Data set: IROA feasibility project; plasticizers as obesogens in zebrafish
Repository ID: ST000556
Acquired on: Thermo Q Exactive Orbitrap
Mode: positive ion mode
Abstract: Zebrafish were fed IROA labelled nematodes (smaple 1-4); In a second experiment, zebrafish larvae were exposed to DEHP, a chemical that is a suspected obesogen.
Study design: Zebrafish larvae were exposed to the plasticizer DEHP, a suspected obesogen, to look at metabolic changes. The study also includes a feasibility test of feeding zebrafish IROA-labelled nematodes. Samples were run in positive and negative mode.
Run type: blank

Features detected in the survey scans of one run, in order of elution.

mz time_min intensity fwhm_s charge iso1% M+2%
181.122 11.42 4.8e4 3 - - -
223.096 11.42 1.9e4 3 - - -
83.517 11.43 5.1e4 3 - - -
220.935 11.44 3.1e4 171 - - -
115.112 11.44 2.7e4 7 - - -
317.195 11.45 2.4e4 2 - - -
89.507 11.45 1.2e5 7 - - -
674.507 11.46 4.2e4 4 1 32 -
82.019 11.47 2.9e4 16 - - -
136.087 11.47 1.7e4 4 - - -
102.008 11.48 7.0e4 3 - - -
353.218 11.48 1.9e4 12 - - -
429.282 11.48 6.4e4 5 - - -
407.298 11.48 5.5e4 5 1 26 -
175.075 11.48 1.9e4 2 - - -
317.049 11.50 3.3e4 3 - - -
220.563 11.50 2.2e4 2 - - -
430.284 11.50 1.7e4 5 - - -
89.507 11.51 1.2e5 3 - - -
342.101 11.51 3.4e4 3 - - -
235.167 11.51 1.7e4 3 - - -
195.174 11.51 1.7e4 3 - - -
245.174 11.52 7.5e4 3 1 14 -
73.532 11.52 5.6e4 6 - - -
255.156 11.52 4.3e4 2 - - -
299.183 11.52 2.6e4 2 - - -
183.091 11.52 2.3e4 2 - - -
227.164 11.53 3.2e4 3 - - -
251.126 11.53 1.7e4 3 - - -
195.137 11.54 6.1e4 3 - - -
213.148 11.54 3.7e4 3 - - -
172.169 11.54 3.0e4 3 - - -
230.247 11.55 4.5e4 3 - - -
99.014 11.55 3.7e4 5 - - -
167.078 11.55 1.9e4 3 - - -
81.015 11.55 1.9e4 3 - - -
90.550 11.56 4.2e4 4 - - -
89.507 11.56 1.1e5 3 - - -
90.503 11.56 4.3e4 9 - - -
343.295 11.56 3.1e4 2 - - -
102.006 11.57 7.9e4 9 - - -
169.159 11.57 7.6e4 10 - - -
229.143 11.58 1.0e5 3 - - -
90.506 11.59 4.8e4 1 - - -
127.111 11.59 2.7e4 12 - - -
91.504 11.59 2.4e4 10 - - -
131.533 11.60 8.4e4 3 - - -
293.108 11.60 4.3e4 3 1 28 -
175.076 11.60 2.6e4 2 - - -
262.177 11.60 1.6e4 3 - - -
89.507 11.61 1.2e5 3 - - -
315.090 11.61 2.3e4 2 - - -
272.221 11.61 1.6e4 3 - - -
73.532 11.62 6.0e4 5 - - -
93.024 11.62 1.8e4 3 - - -
90.507 11.63 5.1e4 2 - - -
137.132 11.63 1.3e5 3 1 11 -
81.070 11.63 2.9e4 3 - - -
221.117 11.63 2.5e4 3 - - -
102.061 11.64 7.4e4 40 - - -
90.548 11.64 4.2e4 36 - - -
83.037 11.64 3.1e4 16 - - -
111.055 11.64 3.0e4 86 - - -
306.264 11.65 2.1e4 3 - - -
90.507 11.65 5.6e4 3 - - -
348.275 11.65 3.5e4 4 - - -
165.127 11.65 1.7e4 3 - - -
165.091 11.66 2.7e4 3 - - -
369.193 11.66 2.5e4 4 - - -
197.625 11.66 1.9e4 3 - - -
167.070 11.66 1.6e4 4 - - -
89.507 11.67 1.0e5 2 - - -
99.014 11.67 4.1e4 11 - - -
255.158 11.67 3.9e4 2 - - -
226.127 11.67 3.8e4 4 2 25 -
194.106 11.67 2.9e4 4 - - -
277.215 11.67 2.1e4 4 - - -
83.517 11.67 5.2e4 4 - - -
102.509 11.68 3.1e4 21 - - -
211.132 11.68 2.9e4 4 - - -
186.221 11.68 1.7e4 4 - - -
113.071 11.68 2.5e4 113 - - -
185.100 11.68 2.4e4 4 - - -
213.185 11.68 2.0e4 3 - - -
90.507 11.70 5.7e4 3 - - -
269.173 11.70 1.6e4 3 - - -
333.263 11.71 2.0e4 2 - - -
297.241 11.71 1.8e4 5 - - -
102.007 11.72 7.0e4 7 - - -
83.517 11.72 4.8e4 3 - - -
82.022 11.73 1.3e5 7 - - -
89.507 11.73 1.2e5 7 - - -
109.022 11.73 7.8e4 74 - - -
102.064 11.73 3.8e4 4 - - -
73.532 11.74 5.5e4 3 - - -
109.101 11.74 4.8e4 4 - - -
155.106 11.74 1.3e5 3 1 10 -
247.130 11.75 4.6e4 3 - - -
149.096 11.75 2.0e4 3 - - -
221.151 11.75 1.8e4 4 - - -
183.945 11.76 2.2e4 145 - - -
96.055 11.76 2.1e4 50 - - -
135.066 11.76 1.7e4 48 - - -
90.550 11.77 3.5e4 9 - - -
295.189 11.78 7.8e4 3 1 19 -
73.532 11.78 4.8e4 4 - - -
195.101 11.78 1.9e4 5 - - -
213.148 11.78 1.0e5 3 1 14 -
217.104 11.78 2.6e4 3 - - -
91.528 11.78 1.8e4 15 - - -
111.091 11.79 2.4e4 139 - - -
732.543 11.79 2.1e4 6 - - -
249.145 11.80 2.4e4 3 - - -
305.171 11.80 3.9e4 3 - - -
89.506 11.81 1.1e5 2 - - -
265.178 11.81 3.9e4 3 - - -
304.174 11.81 1.8e4 2 - - -
102.007 11.81 7.2e4 11 - - -
837.256 11.81 5.3e4 3 1 52 -
281.173 11.81 1.7e4 3 - - -
299.185 11.82 4.6e4 2 1 15 -
309.130 11.82 3.5e4 3 - - -
83.517 11.82 4.6e4 6 - - -
327.216 11.82 2.5e4 2 - - -
108.056 11.83 2.7e4 93 - - -
206.190 11.83 2.4e4 3 - - -
196.110 11.83 1.8e4 2 - - -
344.241 11.83 1.7e4 3 - - -
116.015 11.83 1.6e4 37 - - -
73.532 11.83 4.5e4 2 - - -
279.157 11.83 2.7e4 39 - - -
309.205 11.83 1.9e4 2 - - -
165.090 11.84 3.0e4 3 - - -
172.169 11.85 7.0e4 3 1 13 -
122.071 11.86 3.2e4 63 - - -
133.076 11.86 2.3e4 87 - - -
327.180 11.87 2.3e4 3 - - -
288.921 11.87 1.6e4 5 - - -
209.154 11.87 1.1e5 3 1 13 -
82.019 11.87 2.4e4 7 - - -
237.111 11.88 2.4e4 3 - - -
122.096 11.88 2.3e4 83 - - -
97.076 11.89 8.4e4 46 - - -
83.517 11.89 4.1e4 2 - - -
176.554 11.89 3.8e4 3 2 24 -
158.027 11.89 2.7e4 3 - - -
333.262 11.89 1.9e4 3 - - -
167.548 11.89 1.6e4 3 - - -
82.022 11.90 1.2e5 11 - - -
188.061 11.90 7.8e4 3 2 21 -
265.104 11.90 2.7e4 3 - - -
113.059 11.90 2.7e4 5 - - -
275.163 11.90 2.0e4 3 - - -
297.241 11.90 1.9e4 3 - - -
289.177 11.90 2.9e4 3 - - -
118.065 11.90 1.7e4 3 - - -
89.507 11.91 1.2e5 6 - - -
309.169 11.91 3.2e4 3 - - -
172.141 11.92 1.6e4 3 - - -
186.185 11.93 6.0e4 3 - - -
73.532 11.93 4.4e4 4 - - -
126.005 11.93 1.6e4 37 - - -
171.138 11.94 1.2e5 4 - - -
465.340 11.94 6.5e4 5 1 27 -
102.005 11.94 5.8e4 16 - - -
487.322 11.94 5.0e4 5 1 30 -
265.178 11.94 3.9e4 3 - - -
89.507 11.94 1.1e5 4 - - -
151.005 11.95 2.0e4 25 - - -
99.014 11.96 3.7e4 15 - - -
157.122 11.97 1.3e5 3 - - -
132.531 11.97 2.2e4 9 - - -
139.111 11.97 8.5e4 3 1 9 -
73.532 11.97 5.0e4 2 - - -
169.159 11.98 7.0e4 3 - - -
159.578 11.98 1.8e4 2 - - -
89.506 11.99 1.0e5 2 - - -
212.200 11.99 2.6e4 3 - - -
173.916 11.99 1.6e4 35 - - -
167.107 12.00 3.0e4 3 - - -
73.532 12.00 4.4e4 4 - - -
225.148 12.00 2.2e4 3 - - -
193.591 12.00 1.8e4 2 - - -
229.179 12.01 2.3e4 3 - - -
83.517 12.01 4.5e4 9 - - -
213.148 12.01 2.6e4 4 - - -
255.158 12.02 6.2e4 2 1 19 -
293.173 12.02 5.4e4 3 - - -
235.130 12.02 4.6e4 3 - - -
216.096 12.02 2.3e4 3 - - -
241.179 12.02 1.6e4 3 - - -
259.189 12.02 3.2e4 3 - - -
230.174 12.02 2.5e4 3 - - -
89.507 12.03 1.0e5 3 - - -
389.313 12.04 4.6e4 2 1 23 -
367.332 12.04 8.1e4 3 1 26 -
102.063 12.04 4.3e4 2 - - -
82.022 12.05 1.1e5 12 - - -
88.023 12.05 1.1e5 9 - - -
73.532 12.06 4.3e4 2 - - -
